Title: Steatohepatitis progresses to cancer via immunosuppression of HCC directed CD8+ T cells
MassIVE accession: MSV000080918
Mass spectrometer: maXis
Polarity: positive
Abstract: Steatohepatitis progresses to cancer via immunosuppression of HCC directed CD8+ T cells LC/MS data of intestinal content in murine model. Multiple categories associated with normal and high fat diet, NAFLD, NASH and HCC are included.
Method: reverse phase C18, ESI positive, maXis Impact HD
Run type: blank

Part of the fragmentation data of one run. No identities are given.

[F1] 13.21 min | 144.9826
mz,intensity
121.966,100
144.985,68
131.960,33
123.963,16
104.048,11
103.049,8
121.923,7
103.952,5

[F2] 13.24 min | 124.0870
mz,intensity
124.087,100
83.059,3

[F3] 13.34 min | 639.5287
mz,intensity
639.529,100
637.512,39
637.178,12
330.255,9
250.252,4
636.549,3
266.266,3
256.118,3
234.149,3
250.880,3
637.662,3
190.901,2
253.104,2
303.241,2

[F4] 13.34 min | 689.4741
mz,intensity
689.474,100
451.279,78
343.224,30
369.237,28
452.287,18
453.296,10
687.469,6
87.039,6
424.519,6
686.684,6
344.229,6
429.293,5
686.214,5
111.063,5

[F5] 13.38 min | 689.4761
mz,intensity
689.477,100
451.284,66
313.213,32
343.224,30
369.240,27
452.285,25
686.444,20
314.216,19
206.147,14
484.454,13
687.567,13
240.974,12
545.865,12
307.963,12

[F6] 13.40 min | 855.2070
mz,intensity
855.211,100
803.232,14
359.030,8
357.071,8
802.886,7
852.288,6
371.106,6
447.131,5
373.075,5
223.066,5
299.067,5
445.120,5
200.089,5
287.013,5

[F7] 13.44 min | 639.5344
mz,intensity
639.529,100
637.522,33
330.259,16
332.270,6
636.928,6
637.433,4
101.075,3
637.939,3
90.051,3
637.168,3
437.201,3
95.084,3
521.562,2
343.960,2

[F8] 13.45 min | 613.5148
mz,intensity
613.517,100
225.155,7
161.024,6
118.089,6
331.255,6
551.373,6
611.486,5
611.542,5
187.152,4
285.825,4
313.695,4
317.238,4
438.294,4
159.119,3

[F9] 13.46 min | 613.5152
mz,intensity
613.516,100
571.516,12
611.527,9
338.985,6
444.341,6
164.150,6
335.285,6
195.156,6
148.118,5
375.181,5
389.249,5
397.049,5
322.281,5
331.246,5

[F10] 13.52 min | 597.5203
mz,intensity
597.522,100
595.506,9
594.417,6
595.384,4
346.787,4
408.953,4
595.427,4
467.802,3
108.086,3
258.964,3
369.316,3
137.106,2
206.144,2
211.088,2

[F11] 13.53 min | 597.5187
mz,intensity
597.520,100
595.508,10
377.926,5
328.317,5
595.928,5
578.570,5
415.949,4
533.401,4
310.317,4
429.280,4
583.425,4
593.878,4
345.359,4
261.840,4

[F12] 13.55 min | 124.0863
mz,intensity
124.086,100
83.060,2

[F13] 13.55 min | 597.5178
mz,intensity
597.515,100
595.504,14
531.503,6
595.413,5
594.651,5
594.150,4
244.161,4
466.213,4
595.379,4
240.178,4
235.147,3
487.656,3
215.158,3
447.285,3

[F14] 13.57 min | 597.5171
mz,intensity
597.517,100
595.506,14
594.413,5
311.301,4
496.341,4
467.319,4
595.897,3
322.216,3
226.939,3
227.956,3
433.277,3
282.317,3
197.113,3
268.936,2

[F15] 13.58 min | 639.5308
mz,intensity
639.529,100
637.519,30
330.258,6
637.691,3
238.843,2
353.349,2
637.179,2
637.920,2
391.911,2
330.228,2
636.531,2
177.119,2
266.249,2
571.510,2

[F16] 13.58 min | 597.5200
mz,intensity
597.518,100
595.508,25
548.505,6
577.565,5
594.734,4
314.286,4
593.909,4
458.304,3
556.999,3
293.223,3
393.235,3
291.221,3
117.092,3
111.120,3

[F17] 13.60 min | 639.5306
mz,intensity
639.531,100
637.518,28
637.428,8
637.175,5
330.257,4
637.935,3
331.253,3
572.498,2
637.690,2
461.455,2
101.069,2
332.275,2
376.443,2
619.554,2

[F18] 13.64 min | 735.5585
mz,intensity
735.556,100
475.375,10
293.215,10
497.349,8
257.211,6
499.378,5
564.965,5
562.447,4
707.665,4
333.128,4
535.370,4
183.184,4
733.763,4
489.317,4

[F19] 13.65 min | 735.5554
mz,intensity
735.557,100
499.379,6
497.356,5
475.372,4
660.901,4
513.400,4
134.021,3
118.089,3
101.066,3
81.031,3
86.096,3
335.833,3
362.910,3
465.346,3

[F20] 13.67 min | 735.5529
mz,intensity
735.554,100
513.410,5
118.086,5
499.376,3
257.216,3
132.103,3
98.035,2
733.544,2
599.550,2
475.375,2
221.197,2
243.159,2
380.047,2
400.969,2

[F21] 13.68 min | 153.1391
mz,intensity
153.139,100
124.084,7

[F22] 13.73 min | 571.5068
mz,intensity
571.504,100
568.568,41
569.569,18
569.490,11
300.286,5
301.289,5
368.167,5
343.190,4
405.137,4
177.166,4
265.244,4
268.887,4
239.165,4
277.295,4

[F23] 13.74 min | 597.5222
mz,intensity
597.523,100
595.506,3
595.376,2
593.656,2
177.124,2
427.956,2
117.092,2
282.199,1
434.068,1
316.199,1
111.117,1
87.043,1
226.948,1
310.315,1

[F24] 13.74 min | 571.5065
mz,intensity
571.506,100
569.492,11
568.564,11
300.291,7
551.400,5
569.566,4
556.789,4
528.646,3
364.156,3
282.280,2
340.989,2
283.278,2
305.870,2
431.010,2

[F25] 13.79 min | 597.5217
mz,intensity
597.521,100
595.504,4
282.196,1
578.532,1
313.202,1
594.152,1
380.246,1
389.254,1
311.892,1
293.275,1
559.516,1
253.974,1
456.322,1
99.078,1

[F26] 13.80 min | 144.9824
mz,intensity
144.980,100
121.966,79
123.965,22
131.962,6

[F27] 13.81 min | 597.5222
mz,intensity
597.522,100
595.501,3
325.258,2
76.890,1
325.888,1
224.179,1
247.834,1
225.155,1
264.276,1
215.141,1
594.155,1
482.549,1
135.117,1
195.809,1

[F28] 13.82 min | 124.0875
mz,intensity
124.087,100
83.061,3

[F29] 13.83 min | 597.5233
mz,intensity
597.521,100
595.504,2
593.904,2
301.210,1
328.325,1
177.117,1
594.641,1
196.136,1
447.008,1
258.890,1
531.516,1
233.730,1
331.241,1
374.986,1

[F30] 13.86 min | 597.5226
mz,intensity
597.523,100
595.505,4
595.367,1
412.220,1
363.237,1
347.038,1
409.790,1
455.314,1
512.188,1
244.166,1
323.154,1
576.983,1
272.182,1
554.366,1

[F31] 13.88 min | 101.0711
mz,intensity
101.070,100
100.111,9
101.323,3

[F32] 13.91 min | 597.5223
mz,intensity
597.521,100
595.503,6
81.031,3
83.085,2
595.370,2
175.130,1
215.107,1
575.283,1
447.290,1
487.326,1
505.327,1
594.488,1
233.175,1
328.337,1

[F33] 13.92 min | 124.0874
mz,intensity
124.088,100
123.090,16
123.452,3
124.256,3
123.774,2
124.461,2

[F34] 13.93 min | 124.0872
mz,intensity
124.088,100
83.060,2

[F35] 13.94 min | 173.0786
mz,intensity
173.081,100
128.045,11
130.063,6
131.060,6

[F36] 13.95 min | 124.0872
mz,intensity
124.088,100
82.062,2

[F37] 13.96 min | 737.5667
mz,intensity
737.568,100
735.551,31
184.073,18
735.483,13
499.366,10
499.394,9
455.977,7
120.095,7
500.376,7
537.385,7
476.376,7
550.882,7
612.415,6
734.247,6

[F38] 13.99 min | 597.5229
mz,intensity
597.520,100
595.508,5
158.968,3
595.426,2
266.843,2
305.873,2
525.337,2
480.522,2
206.193,2
393.957,2
525.000,2
180.981,2
505.338,2
302.280,2

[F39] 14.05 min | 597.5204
mz,intensity
597.520,100
595.521,9
594.664,6
516.853,5
177.119,5
593.401,4
595.837,4
108.085,4
465.325,4
517.345,4
590.404,4
516.341,3
554.357,3
558.296,3

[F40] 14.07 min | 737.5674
mz,intensity
737.569,100
735.560,23
499.375,13
257.215,9
258.215,6
121.102,5
478.406,5
158.964,3
735.451,3
735.484,3
133.103,3
724.816,3
562.389,3
672.620,3

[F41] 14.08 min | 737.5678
mz,intensity
737.568,100
735.555,21
499.377,10
477.390,6
257.216,3
514.402,3
479.314,3
311.875,3
666.548,2
513.391,2
160.975,2
537.398,2
299.003,2
525.358,2

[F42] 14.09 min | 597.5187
mz,intensity
597.519,100
595.506,21
311.882,7
284.301,7
111.117,6
258.914,6
505.322,6
228.130,6
235.167,6
227.158,5
534.095,5
117.089,5
452.190,5
266.160,4

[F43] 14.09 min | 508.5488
mz,intensity
508.546,100
370.109,6
256.270,5
284.301,4
130.097,4
305.191,4
148.923,3
274.035,3
284.259,3
394.317,3
440.885,3
260.947,3
257.237,2
452.866,2

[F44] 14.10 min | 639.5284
mz,intensity
639.531,100
637.184,26
637.428,15
637.511,11
574.527,8
330.252,7
300.277,6
637.139,6
277.185,5
332.310,5
261.180,5
636.939,5
352.408,5
157.117,4

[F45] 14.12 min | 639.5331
mz,intensity
639.533,100
637.519,19
637.440,12
637.179,8
636.926,5
411.245,5
250.264,5
637.688,4
533.728,4
405.339,4
575.516,4
637.018,4
637.938,3
388.249,3

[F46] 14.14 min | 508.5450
mz,intensity
508.545,100
256.267,8
284.294,3
400.312,3
257.008,2
241.091,2
206.197,2
221.023,2
256.240,2
506.528,2
251.816,2
505.395,2
285.290,1
326.330,1

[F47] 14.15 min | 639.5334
mz,intensity
639.531,100
637.179,15
637.510,11
637.689,10
636.940,5
571.451,4
609.586,4
637.942,4
637.432,4
503.284,4
367.338,4
180.148,3
357.082,3
636.495,3

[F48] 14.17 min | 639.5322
mz,intensity
639.532,100
637.516,17
637.689,16
464.485,4
637.426,4
635.523,4
636.683,4
171.017,3
618.649,3
330.252,3
636.388,3
470.277,3
637.274,3
354.079,3

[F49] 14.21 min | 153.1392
mz,intensity
153.141,100
109.088,16
108.083,11
110.074,7

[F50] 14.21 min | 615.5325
mz,intensity
615.527,100
613.514,60
331.263,16
390.275,14
333.276,11
516.354,9
305.244,8
334.283,8
580.317,8
307.713,8
525.472,7
229.193,6
286.009,6
533.440,6

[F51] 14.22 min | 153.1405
mz,intensity
153.140,100
112.084,9
96.081,7
127.048,7
111.088,5

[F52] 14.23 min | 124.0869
mz,intensity
124.087,100
84.067,1

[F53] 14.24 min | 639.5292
mz,intensity
639.530,100
637.523,18
637.194,16
637.439,13
597.686,10
637.711,8
284.355,7
637.943,7
351.003,6
622.410,6
565.056,5
116.085,5
636.141,5
636.936,5

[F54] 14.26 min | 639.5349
mz,intensity
639.533,100
637.188,30
637.511,16
636.949,14
637.689,10
637.433,8
467.300,6
181.119,5
597.898,5
250.231,5
292.156,4
637.324,4
325.888,4
261.178,4

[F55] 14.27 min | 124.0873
mz,intensity
124.087,100
83.058,3

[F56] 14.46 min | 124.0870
mz,intensity
124.087,100
123.091,21
123.059,2
123.964,2

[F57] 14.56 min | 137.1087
mz,intensity
137.109,100
137.087,15
136.019,11
136.114,10
137.004,10

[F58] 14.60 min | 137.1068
mz,intensity
137.107,100
136.088,45
137.059,8

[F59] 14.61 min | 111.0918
mz,intensity
111.092,100
110.073,49
111.067,19

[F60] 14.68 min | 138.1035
mz,intensity
138.100,100
122.066,16
94.062,12
121.103,8
97.078,7

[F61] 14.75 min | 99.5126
mz,intensity
97.011,100
88.003,27
98.007,20
96.010,17
78.001,8
87.002,4
90.949,3

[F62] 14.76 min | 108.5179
mz,intensity
87.005,100
106.016,81
96.009,72
98.017,57
99.001,45
86.946,43
97.010,36
98.047,25
98.105,17

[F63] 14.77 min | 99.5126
mz,intensity
97.010,100
96.010,15
88.003,12
78.999,10
89.002,6
97.100,6
91.009,5
98.004,4

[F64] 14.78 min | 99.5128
mz,intensity
97.009,100
88.004,32
87.004,32
89.002,13
96.009,9
90.948,7
92.950,5
94.953,4
97.092,4
77.998,4
78.999,4

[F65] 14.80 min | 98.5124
mz,intensity
96.009,100
87.004,74
97.012,34
88.005,22
79.000,10
95.009,9
90.946,4

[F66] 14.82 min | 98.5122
mz,intensity
96.009,100
87.004,77
95.011,27
77.999,12
86.007,11
97.009,9
78.920,6
93.964,4
86.937,4
90.000,3
90.944,2

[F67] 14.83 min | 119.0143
mz,intensity
108.018,100
113.022,97
94.942,82
113.941,82
113.965,76
96.997,62

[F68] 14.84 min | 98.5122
mz,intensity
96.009,100
87.004,98
86.006,14
77.999,9
90.949,6
97.012,6
88.005,5
78.997,3
87.055,3
88.942,2

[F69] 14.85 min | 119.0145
mz,intensity
76.931,100
119.014,71
114.022,54
116.017,36
113.963,35
95.958,34
110.008,33
111.965,33
94.945,31
104.938,24
74.957,20

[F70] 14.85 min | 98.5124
mz,intensity
96.009,100
87.004,96
97.010,14
86.006,8
90.947,8
78.000,7
95.013,7
77.001,3

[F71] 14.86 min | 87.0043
mz,intensity
83.013,100
87.007,79

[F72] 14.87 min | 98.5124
mz,intensity
87.004,100
96.010,95
97.011,12
90.948,6
86.006,5
77.998,5
95.012,5
88.003,3

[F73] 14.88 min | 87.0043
mz,intensity
87.005,100
77.002,80
74.937,41

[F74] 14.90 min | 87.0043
mz,intensity
87.004,100
77.001,34
84.014,19

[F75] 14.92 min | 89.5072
mz,intensity
87.004,100
86.007,11
77.998,6

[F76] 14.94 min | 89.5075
mz,intensity
87.004,100
86.007,8
77.999,7

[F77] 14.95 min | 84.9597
mz,intensity
84.960,100
81.013,8
82.538,7

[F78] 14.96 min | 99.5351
mz,intensity
87.004,100
96.010,60
90.948,10
77.999,9
86.007,7
97.010,7
88.005,4
95.012,3
88.024,2

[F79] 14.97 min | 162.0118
mz,intensity
159.969,100
113.964,65
141.958,62
97.969,46
131.975,38
84.961,15
118.942,10
118.970,9
98.972,8
90.948,8
128.942,8
159.824,8
116.978,7
115.977,7

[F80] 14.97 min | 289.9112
mz,intensity
282.883,100
226.893,59
208.884,46
190.874,34
264.871,26
246.862,18
180.892,15
248.901,13
84.959,10
227.900,9
182.922,9
220.910,8
283.896,8
174.897,8

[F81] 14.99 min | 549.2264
mz,intensity
526.996,100
538.499,70
547.011,40
538.989,31
250.944,25
160.042,24
547.499,23
395.488,21
527.492,20
534.242,20
533.730,19
333.088,19
545.679,18
363.207,18

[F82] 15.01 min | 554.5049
mz,intensity
554.506,100
551.689,39
162.101,25
549.448,24
358.683,20
173.132,19
549.235,18
380.747,18
514.271,18
531.971,18
540.709,18
540.496,17
539.998,17
485.210,17
